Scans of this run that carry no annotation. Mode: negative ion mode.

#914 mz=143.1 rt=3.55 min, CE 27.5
71.0 = 54, 98.0 = 104, 99.1 = 266, 124.9 = 241, 143.0 = 10000

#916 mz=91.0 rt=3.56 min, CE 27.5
59.0 = 624, 71.0 = 867, 89.0 = 312, 90.9 = 10000

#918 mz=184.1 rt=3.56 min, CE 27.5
71.1 = 523, 89.0 = 4143, 92.0 = 774, 93.0 = 348, 101.0 = 1945, 109.1 = 1053, 109.9 = 839, 125.0 = 1562, 137.2 = 490, 138.9 = 10000, 139.9 = 1379, 140.9 = 1228, 145.3 = 739, 148.0 = 383, 151.0 = 815, 153.2 = 671, 155.1 = 604, 165.2 = 4702, 166.1 = 634, 167.1 = 1799, 168.1 = 500, 182.0 = 632

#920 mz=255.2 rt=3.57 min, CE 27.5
73.9 = 658, 129.2 = 1495, 131.2 = 533, 138.0 = 923, 141.1 = 1351, 154.1 = 778, 176.4 = 663, 181.5 = 742, 182.1 = 822, 183.2 = 641, 192.1 = 1354, 193.2 = 3115, 194.3 = 505, 197.4 = 1036, 198.2 = 602, 210.2 = 2097, 211.3 = 8423, 212.2 = 3074, 214.1 = 743, 216.0 = 768, 223.1 = 1117, 224.9 = 1010, 227.2 = 1987, 232.7 = 835, 235.3 = 1389, 236.8 = 10000, 238.3 = 928, 255.2 = 4316

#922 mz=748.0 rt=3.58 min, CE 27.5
506.7 = 328, 516.9 = 378, 625.4 = 318, 667.3 = 508, 688.9 = 836, 689.7 = 863, 692.5 = 699, 698.9 = 1036, 703.4 = 10000, 704.5 = 588, 708.7 = 719, 710.0 = 1704, 711.1 = 483, 711.9 = 392, 714.4 = 8086, 715.2 = 880, 728.1 = 1066, 731.9 = 718, 732.6 = 5464, 736.9 = 2040

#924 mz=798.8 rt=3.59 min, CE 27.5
516.7 = 374, 754.2 = 5361, 755.0 = 1152, 757.1 = 350, 760.7 = 1342, 761.5 = 649, 765.3 = 10000, 775.7 = 985, 783.4 = 3401, 787.9 = 2502, 788.6 = 322

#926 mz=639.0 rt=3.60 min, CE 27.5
462.1 = 688, 472.1 = 370, 506.6 = 1058, 516.8 = 5879, 517.7 = 328, 527.3 = 307, 592.7 = 362, 599.8 = 881, 603.3 = 10000, 604.5 = 649, 608.8 = 573, 611.9 = 5811, 612.8 = 554, 618.0 = 723, 621.1 = 408, 623.5 = 320, 626.3 = 8765, 627.1 = 344, 629.8 = 3643

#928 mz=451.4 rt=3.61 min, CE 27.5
225.1 = 10000, 226.2 = 998, 367.2 = 1588, 433.3 = 5312, 434.4 = 1444

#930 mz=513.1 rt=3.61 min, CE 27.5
451.4 = 10000, 469.4 = 478, 494.4 = 881, 495.4 = 1118

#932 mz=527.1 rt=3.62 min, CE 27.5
213.5 = 315, 398.1 = 349, 448.3 = 547, 451.4 = 10000, 464.3 = 585, 465.2 = 465, 482.4 = 558, 483.0 = 883, 484.2 = 1224, 495.3 = 448, 496.7 = 392, 498.6 = 400, 501.2 = 382, 508.2 = 1398, 509.2 = 638

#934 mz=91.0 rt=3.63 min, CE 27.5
59.0 = 512, 70.9 = 810, 89.0 = 467, 91.0 = 10000

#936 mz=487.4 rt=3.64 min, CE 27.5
274.1 = 364, 325.3 = 442, 346.4 = 320, 355.4 = 494, 358.4 = 426, 359.3 = 361, 368.5 = 708, 370.3 = 525, 372.5 = 876, 373.4 = 525, 390.2 = 415, 406.5 = 630, 408.0 = 589, 411.3 = 1681, 412.3 = 10000, 413.3 = 2808, 425.5 = 1610, 426.6 = 575, 428.3 = 598, 442.2 = 1143, 443.2 = 2352, 444.0 = 815, 451.4 = 4124, 452.6 = 1292, 456.3 = 335, 468.3 = 1934, 469.3 = 2378, 470.4 = 1737

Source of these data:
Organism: Rattus norvegicus
Acquired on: Thermo Q Exactive Orbitrap
Study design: Study of cerebral metabolite pools in rat brain after acute cocaine injection and after withdrawal following repeated cocaine, compared with controls.
Method: negative mode, reversed phase C18-PFP
Material: brain tissue
This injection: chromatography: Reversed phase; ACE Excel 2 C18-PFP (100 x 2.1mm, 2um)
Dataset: Cocaine administration and withdrawal
